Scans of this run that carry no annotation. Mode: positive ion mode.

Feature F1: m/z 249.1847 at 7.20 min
103.129 6
123.119 4
182.978 5
193.124 4
194.123 6
203.059 4
204.114 6
205.033 9
206.093 4
207.116 6
222.152 6
223.158 7
245.118 11
249.185 100

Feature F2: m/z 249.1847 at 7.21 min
81.037 16
83.087 7
142.061 10
161.009 10
169.070 9
193.125 26
194.124 10
203.124 8
215.115 9
225.154 11
227.993 11
237.022 10
245.103 10
249.186 100

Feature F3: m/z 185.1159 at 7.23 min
77.005 10
95.092 14
142.990 13
144.990 10
161.104 15
161.970 30
162.975 12
163.119 31
163.962 13
164.121 10
167.110 11
167.141 10
179.955 9
185.116 100

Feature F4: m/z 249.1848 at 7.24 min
81.032 14
124.122 11
136.056 15
170.990 14
194.131 14
194.960 12
205.932 11
212.109 12
221.151 16
225.167 23
228.117 14
244.126 12
245.108 18
249.185 100

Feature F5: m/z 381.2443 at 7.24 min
78.002 12
87.044 10
143.997 16
186.994 11
223.132 13
224.029 12
257.267 11
272.096 11
277.096 11
301.150 12
323.056 12
378.762 11
379.267 17
381.246 100

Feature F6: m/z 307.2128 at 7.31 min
111.080 12
132.982 15
136.031 13
150.969 13
151.088 19
169.158 13
212.144 14
223.120 19
224.150 13
242.870 16
245.014 14
263.029 14
274.178 15
305.248 100

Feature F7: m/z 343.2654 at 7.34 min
81.067 22
93.072 17
95.015 24
109.099 25
151.146 16
163.076 22
221.151 18
299.198 14
323.243 34
325.262 51
327.268 29
341.062 16
341.253 100
343.269 48

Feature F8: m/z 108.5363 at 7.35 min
87.004 100
90.941 18
95.008 36
96.011 54

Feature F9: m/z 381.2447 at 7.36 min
95.086 9
121.018 11
139.090 11
237.011 12
239.055 9
296.182 12
335.200 13
337.148 11
343.224 9
368.783 10
379.173 9
379.258 12
379.331 9
381.246 100

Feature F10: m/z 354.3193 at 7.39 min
75.024 10
109.103 6
113.071 6
131.090 12
147.081 10
313.291 18
314.297 10
331.303 100
332.309 26
333.253 7
349.313 10
350.309 7
352.221 10
354.319 91

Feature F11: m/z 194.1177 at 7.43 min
89.057 13
95.050 13
97.097 14
129.073 13
135.044 30
167.995 14
170.040 17
170.974 12
172.098 17
172.966 14
181.101 19
183.115 14
188.974 16
194.116 100

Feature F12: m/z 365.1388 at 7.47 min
95.084 11
168.982 7
193.124 8
194.072 8
217.961 7
291.169 11
338.666 8
338.986 7
339.820 8
345.260 8
347.313 7
352.661 7
355.260 10
365.135 100

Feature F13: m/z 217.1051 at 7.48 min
151.036 12
161.130 11
163.082 12
176.119 14
177.004 16
179.022 17
180.093 14
183.020 14
186.104 11
192.972 13
193.021 11
202.053 15
214.082 12
217.105 100

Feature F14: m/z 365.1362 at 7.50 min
95.015 8
125.020 10
155.138 9
175.102 14
184.956 11
190.968 10
193.081 11
312.045 11
312.246 13
318.118 11
324.661 9
329.289 17
330.666 9
365.134 100

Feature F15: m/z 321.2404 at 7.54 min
137.125 2
181.046 2
247.247 3
264.193 3
275.981 3
302.196 3
305.054 2
308.036 2
319.178 3
319.224 55
321.239 100

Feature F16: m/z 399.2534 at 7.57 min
139.038 13
167.072 15
173.042 12
199.070 16
210.126 11
283.264 20
291.234 11
299.161 46
367.179 11
378.255 11
379.316 31
383.338 11
397.330 41
399.249 100

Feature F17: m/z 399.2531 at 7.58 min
101.099 16
143.013 15
199.072 29
200.128 12
229.077 17
236.183 14
283.265 10
299.158 22
332.963 11
379.314 45
392.277 12
397.261 11
397.324 28
399.252 100

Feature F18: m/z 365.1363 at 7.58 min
99.118 18
167.107 10
217.152 11
218.121 14
230.133 12
275.126 10
281.101 11
308.725 13
322.184 12
328.272 17
336.243 13
340.122 10
363.210 10
365.135 100

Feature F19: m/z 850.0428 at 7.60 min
118.101 6
175.134 4
245.934 6
483.103 5
543.962 7
563.963 6
675.995 10
694.002 7
807.889 5
808.000 100
809.012 13
810.003 8
848.477 6
850.049 36

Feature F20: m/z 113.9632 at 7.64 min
89.998 22
90.948 17
112.021 26
113.964 100

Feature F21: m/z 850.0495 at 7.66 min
185.096 7
245.939 11
248.919 6
319.930 7
562.984 7
569.361 7
583.973 6
675.917 6
675.979 22
808.005 100
808.945 7
809.001 31
831.600 6
850.057 45

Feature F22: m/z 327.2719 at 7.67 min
77.004 25
95.015 15
121.099 8
233.199 4
239.109 4
285.278 8
287.054 5
293.208 5
308.213 4
323.144 5
325.000 5
325.241 5
325.272 13
327.271 100

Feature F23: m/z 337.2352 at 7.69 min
111.005 7
123.042 7
125.020 19
137.055 10
153.051 7
167.029 6
179.109 18
181.085 9
193.086 9
221.124 7
249.187 11
277.217 10
335.216 19
337.237 100

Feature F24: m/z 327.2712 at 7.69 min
77.003 13
81.069 8
94.038 8
95.015 17
113.026 13
137.009 11
137.097 8
241.118 8
285.202 9
285.275 16
311.210 9
311.248 9
325.270 14
327.271 100

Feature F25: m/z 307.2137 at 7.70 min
108.053 10
121.014 10
125.016 10
135.001 19
139.041 14
170.989 12
171.012 33
190.018 10
240.125 12
244.939 10
305.170 12
305.207 10
305.247 97
307.216 100

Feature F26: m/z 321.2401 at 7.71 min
99.118 2
153.054 4
166.950 3
174.967 3
204.964 3
274.221 2
278.023 4
278.921 3
279.181 3
297.816 3
304.292 6
319.166 5
319.224 48
321.241 100

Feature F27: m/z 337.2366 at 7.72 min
125.020 24
137.059 7
151.074 7
165.090 10
167.070 7
181.083 17
193.081 10
249.188 19
263.201 8
319.289 9
335.131 6
335.220 31
335.311 9
337.235 100

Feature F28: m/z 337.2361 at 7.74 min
125.017 13
151.074 10
153.056 15
167.067 18
179.069 11
181.087 11
235.175 10
249.181 20
250.193 14
277.214 11
319.230 10
335.217 42
335.308 22
337.233 100

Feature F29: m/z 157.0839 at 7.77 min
102.091 12
114.132 16
117.930 13
133.966 10
134.919 16
157.084 100

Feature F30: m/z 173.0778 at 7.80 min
90.906 7
122.020 12
131.095 12
131.931 20
144.134 6
149.943 25
150.007 8
150.965 7
153.943 6
153.981 8
155.140 6
163.986 6
167.952 6
173.079 100

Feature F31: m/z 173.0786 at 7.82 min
84.088 12
113.968 9
130.928 11
131.907 8
131.933 13
132.007 11
133.104 11
133.821 5
134.033 7
147.992 8
148.977 8
149.943 28
150.014 40
173.078 100

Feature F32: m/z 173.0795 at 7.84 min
102.094 7
116.055 8
130.034 7
131.931 8
144.007 9
144.142 9
149.938 9
150.013 25
150.941 5
167.947 8
173.079 100

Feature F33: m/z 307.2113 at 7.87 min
95.056 13
123.080 14
137.011 18
155.019 25
171.014 68
172.018 24
195.117 12
223.083 15
251.159 13
272.077 11
277.992 11
285.192 14
305.245 100
307.215 73

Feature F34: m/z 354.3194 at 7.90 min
75.024 12
77.005 9
89.041 6
93.034 9
95.016 13
117.073 8
131.087 9
147.085 6
313.290 9
331.305 84
332.308 25
349.317 18
350.322 9
354.318 100

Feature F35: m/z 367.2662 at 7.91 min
117.034 15
140.067 11
210.978 11
233.138 11
242.047 11
243.941 10
257.132 12
303.240 15
330.281 10
335.265 12
365.136 40
365.251 23
365.290 14
367.264 100

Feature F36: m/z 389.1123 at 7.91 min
149.025 58
167.055 28
223.065 50
224.074 18
225.044 75
281.251 27
299.061 45
347.221 22
350.281 28
359.274 65
359.782 53
360.283 22
368.293 100
387.250 21

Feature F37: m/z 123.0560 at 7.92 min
82.032 7
88.023 4
97.027 10
101.000 6
113.961 5
123.055 100

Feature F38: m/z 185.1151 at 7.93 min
117.979 7
124.945 9
132.979 9
135.985 8
138.005 7
140.998 8
143.961 10
162.987 10
163.122 25
167.101 10
169.126 12
179.983 13
181.126 25
185.114 100

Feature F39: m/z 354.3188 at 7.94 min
75.026 5
77.005 4
95.015 7
117.072 4
131.088 13
149.099 5
267.188 4
313.294 17
331.304 82
332.303 20
333.308 3
349.312 12
350.321 5
354.319 100

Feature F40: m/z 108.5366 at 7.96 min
87.005 27
95.011 51
96.010 100
100.136 25

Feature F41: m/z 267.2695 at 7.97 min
83.084 9
167.098 11
168.985 10
174.109 9
194.125 10
203.142 9
212.123 18
212.143 25
221.150 100
224.162 21
233.158 15
235.136 11
235.163 17
249.252 13

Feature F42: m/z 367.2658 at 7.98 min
95.018 5
123.114 5
135.013 6
163.006 7
209.127 6
233.153 5
245.198 5
346.225 5
359.250 7
359.284 12
365.067 6
365.139 9
365.245 13
367.264 100

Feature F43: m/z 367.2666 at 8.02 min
84.049 7
85.104 7
169.090 7
205.217 10
230.119 7
329.297 6
336.262 12
337.197 6
357.088 6
359.283 9
365.070 6
365.112 6
365.144 7
367.264 100

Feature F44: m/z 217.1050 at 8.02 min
90.982 12
131.007 10
134.009 7
170.998 8
174.143 10
174.954 8
176.040 7
182.105 14
188.101 10
191.108 12
192.860 8
201.045 9
213.145 7
217.105 100

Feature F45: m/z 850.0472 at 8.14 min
247.939 6
331.948 5
368.288 8
451.953 6
460.992 4
461.910 4
515.939 5
516.434 8
655.977 8
675.982 7
676.986 4
808.001 100
809.007 21
850.044 29

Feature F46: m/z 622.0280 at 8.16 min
243.941 3
245.934 4
246.920 3
319.226 3
321.239 4
329.961 2
331.955 4
351.960 3
393.970 3
413.975 3
475.990 3
540.006 12
558.014 3
622.029 100

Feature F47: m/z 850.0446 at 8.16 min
163.033 7
252.957 5
355.223 6
368.798 8
456.948 6
517.949 6
543.960 12
655.963 8
675.980 11
693.954 7
696.016 7
808.000 100
809.006 27
850.041 40

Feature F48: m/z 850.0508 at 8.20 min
94.078 4
191.114 4
221.153 4
359.947 6
368.305 4
473.295 4
560.817 6
675.975 13
676.983 5
807.887 5
807.998 100
809.008 15
810.000 6
850.051 37

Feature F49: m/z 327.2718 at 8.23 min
77.006 14
95.016 35
97.101 4
117.072 5
171.012 4
187.110 4
253.219 3
267.270 4
285.277 5
308.209 3
310.265 3
310.309 11
325.272 11
327.270 100

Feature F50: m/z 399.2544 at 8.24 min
143.016 45
184.072 15
199.079 17
215.040 19
337.214 18
367.269 23
367.780 19
368.268 16
377.785 23
381.695 15
395.218 15
397.234 25
397.314 32
399.254 100

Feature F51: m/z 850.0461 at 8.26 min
143.018 6
242.999 5
320.917 6
368.330 6
387.742 5
515.426 7
675.986 10
682.329 5
683.722 5
807.886 5
807.937 10
807.999 100
808.994 15
850.050 27

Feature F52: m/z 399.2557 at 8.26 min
118.970 17
125.021 21
143.011 38
213.049 17
297.306 16
356.240 16
367.280 22
368.276 19
379.224 18
379.784 21
397.238 27
397.276 25
397.326 19
399.256 100

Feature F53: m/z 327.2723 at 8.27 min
77.005 16
83.084 3
95.017 26
113.024 3
123.120 2
179.022 2
209.125 2
251.273 2
292.097 2
309.268 6
313.242 3
321.144 3
325.269 10
327.272 100

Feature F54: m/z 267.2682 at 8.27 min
127.110 10
158.159 8
194.132 14
197.070 9
212.145 36
213.060 11
215.151 9
221.149 100
223.865 11
224.159 14
225.147 9
230.157 8
233.156 22
235.159 9

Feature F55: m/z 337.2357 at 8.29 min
97.101 13
125.024 10
139.036 57
152.076 10
165.054 39
166.066 12
221.119 11
250.182 12
277.209 13
295.138 9
295.219 12
317.213 12
335.215 25
337.238 100

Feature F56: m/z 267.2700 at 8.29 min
85.099 10
95.086 10
97.103 11
200.128 7
203.143 34
212.143 40
212.239 7
213.158 14
221.152 100
222.151 9
224.151 14
233.159 15
235.174 8
244.160 8

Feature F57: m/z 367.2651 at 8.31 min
85.101 4
86.105 4
97.066 4
123.040 4
133.094 5
148.036 4
191.169 4
317.196 4
328.126 4
346.764 4
356.733 5
363.170 6
365.233 4
367.265 100

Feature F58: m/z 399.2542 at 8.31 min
99.085 20
143.014 51
169.053 23
200.041 16
228.977 19
287.110 16
287.188 22
365.032 16
374.201 18
381.254 21
382.801 20
397.239 43
397.278 19
399.253 100

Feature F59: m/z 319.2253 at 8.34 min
95.015 7
151.145 6
201.126 8
203.140 9
217.920 8
221.136 6
239.038 10
262.017 9
263.098 8
278.024 9
295.067 6
309.108 9
317.146 14
319.222 100

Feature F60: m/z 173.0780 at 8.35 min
112.074 8
126.060 13
131.030 7
131.928 9
132.005 8
149.942 37
153.937 6
167.974 10
169.996 9
173.078 100

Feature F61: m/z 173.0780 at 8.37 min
84.961 4
95.015 7
117.936 10
119.049 10
132.892 8
149.943 31
150.006 9
155.058 8
158.077 10
167.950 15
173.079 100

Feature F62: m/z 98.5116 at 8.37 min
87.005 15
88.020 31
95.994 20
96.009 100
97.008 10

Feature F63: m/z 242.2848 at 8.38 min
83.091 8
85.100 6
98.105 5
111.118 4
133.097 9
155.143 6
165.088 6
177.108 7
181.036 4
185.097 5
199.973 7
220.855 5
238.126 4
242.287 100

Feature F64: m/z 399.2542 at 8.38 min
143.015 47
213.059 14
241.134 12
265.009 12
279.284 13
297.173 15
313.178 14
374.079 12
375.173 14
377.275 16
379.182 12
379.772 12
397.194 15
399.254 100

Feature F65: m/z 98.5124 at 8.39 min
79.018 17
87.004 81
90.947 22
95.012 23
96.011 100

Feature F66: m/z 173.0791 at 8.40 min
88.073 4
129.021 6
130.046 8
133.935 7
149.936 12
150.945 9
151.940 14
155.049 6
167.951 8
173.078 100

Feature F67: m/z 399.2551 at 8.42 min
95.079 12
109.101 11
125.019 13
143.012 26
173.026 17
199.037 26
208.994 12
215.147 16
271.091 12
284.155 16
339.201 13
377.270 14
397.325 35
399.254 100

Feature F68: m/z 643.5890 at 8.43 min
121.015 15
137.009 14
153.002 11
155.019 22
170.905 9
171.014 89
172.012 11
329.203 12
384.747 9
391.305 43
392.305 33
407.297 21
408.303 9
643.587 100

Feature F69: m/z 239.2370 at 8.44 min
91.056 10
95.018 10
133.101 7
143.000 12
167.075 9
183.124 9
199.028 9
203.040 10
204.155 20
215.190 9
217.029 9
218.112 7
232.992 8
239.237 100

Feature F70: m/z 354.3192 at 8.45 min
75.026 5
77.004 5
95.016 5
117.073 5
131.089 9
145.102 4
147.084 5
149.099 4
313.291 14
331.303 93
332.309 22
333.305 6
349.312 14
354.317 100

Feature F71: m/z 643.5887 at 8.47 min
118.995 6
137.008 15
153.001 10
155.019 42
171.014 58
172.015 6
249.124 7
335.070 7
391.245 6
391.308 32
392.311 9
393.307 10
407.298 18
643.589 100

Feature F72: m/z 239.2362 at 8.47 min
81.069 54
85.089 54
97.100 39
127.112 37
133.105 83
143.005 51
155.948 41
174.105 51
187.119 44
199.208 51
205.153 64
209.101 39
213.168 100
216.165 51

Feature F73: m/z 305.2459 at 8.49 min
82.944 5
137.012 9
149.133 5
153.000 8
171.016 7
171.886 5
191.139 6
201.169 4
223.103 4
239.114 7
270.122 4
275.913 6
289.276 9
305.244 100

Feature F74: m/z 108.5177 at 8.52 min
86.006 79
87.006 28
90.908 25
90.946 28
96.009 100
99.998 33
106.012 31

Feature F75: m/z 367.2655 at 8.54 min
176.097 8
188.116 8
221.164 6
229.124 6
277.210 7
294.006 7
325.235 11
326.756 8
328.279 7
335.301 7
359.275 10
365.260 10
365.305 9
367.263 100

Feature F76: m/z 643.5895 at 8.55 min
121.015 15
137.007 8
139.029 8
153.001 24
155.017 21
171.014 55
283.266 7
391.308 15
407.296 7
438.302 7
588.041 7
614.019 7
641.508 8
643.594 100

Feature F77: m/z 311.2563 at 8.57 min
79.022 6
81.068 11
95.081 6
97.099 6
131.087 7
182.093 8
199.078 7
202.116 11
243.979 9
249.863 6
270.283 12
293.203 9
309.231 7
311.254 100

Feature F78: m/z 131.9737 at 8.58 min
86.095 100
106.017 18
108.980 46
111.019 68
112.020 44
114.968 34
119.003 27
121.024 42
131.973 89

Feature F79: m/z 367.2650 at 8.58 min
197.015 8
207.045 6
215.014 5
251.150 14
257.920 6
297.061 7
323.738 7
345.278 7
346.388 6
347.989 9
357.706 8
359.287 14
365.248 14
367.264 100

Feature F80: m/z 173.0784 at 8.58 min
92.965 5
115.035 8
133.928 7
149.943 24
151.020 12
151.941 6
160.069 12
167.951 5
173.078 100

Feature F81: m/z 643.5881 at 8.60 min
137.008 14
139.026 5
153.007 9
155.021 23
171.016 56
172.014 15
173.007 6
391.307 21
392.306 14
407.301 10
408.310 5
475.297 5
640.551 5
643.588 100

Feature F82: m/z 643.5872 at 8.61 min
137.007 9
139.010 6
153.007 10
155.020 21
171.014 31
172.013 6
318.665 7
391.307 14
392.299 11
407.299 12
408.308 7
640.571 11
641.574 8
643.587 100

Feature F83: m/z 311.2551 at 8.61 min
93.037 7
139.004 10
153.163 5
170.119 6
183.179 7
235.072 7
250.129 9
269.289 6
279.237 17
281.887 7
293.171 7
297.243 11
309.238 14
311.257 100

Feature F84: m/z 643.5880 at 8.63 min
121.014 18
123.006 6
137.011 17
153.002 10
155.019 9
171.014 67
172.008 7
188.956 7
391.304 23
392.313 19
393.303 6
407.299 16
408.317 12
643.588 100

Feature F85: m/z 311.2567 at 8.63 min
79.020 6
97.104 9
139.039 5
151.147 6
156.035 6
175.115 6
175.993 6
197.150 5
219.051 5
255.990 5
269.143 7
269.275 7
309.232 8
311.258 100

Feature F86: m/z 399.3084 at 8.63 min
191.240 4
199.079 5
219.175 4
224.043 3
279.193 4
303.191 4
367.272 10
367.762 5
377.275 4
378.779 6
380.274 4
388.793 3
397.260 6
399.310 100

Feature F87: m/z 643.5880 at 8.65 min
121.016 8
137.009 10
153.005 10
155.019 9
171.014 50
172.012 6
173.011 6
254.961 6
391.307 28
392.309 10
393.312 7
407.295 6
409.302 7
643.586 100

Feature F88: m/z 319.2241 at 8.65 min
95.090 10
101.082 6
107.073 5
191.029 5
209.092 5
216.125 8
221.106 6
267.269 6
277.223 5
284.269 5
284.697 5
294.991 5
303.298 7
319.228 100

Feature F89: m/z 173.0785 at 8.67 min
125.959 6
126.088 8
130.036 13
133.961 7
133.987 8
135.040 7
148.942 7
149.938 13
150.018 12
167.951 12
169.953 11
173.078 100

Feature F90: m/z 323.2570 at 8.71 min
111.003 12
171.011 15
191.016 11
204.143 13
221.143 24
235.174 25
249.181 12
267.274 14
278.034 12
283.263 13
306.257 16
307.212 78
321.241 88
323.257 100

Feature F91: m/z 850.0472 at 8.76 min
185.131 8
340.949 9
359.283 18
359.777 8
515.901 10
516.424 14
524.904 7
563.970 13
583.977 9
675.981 20
807.997 100
809.001 37
846.361 8
850.051 54

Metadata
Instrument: maXis
Run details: run type: blank
Title: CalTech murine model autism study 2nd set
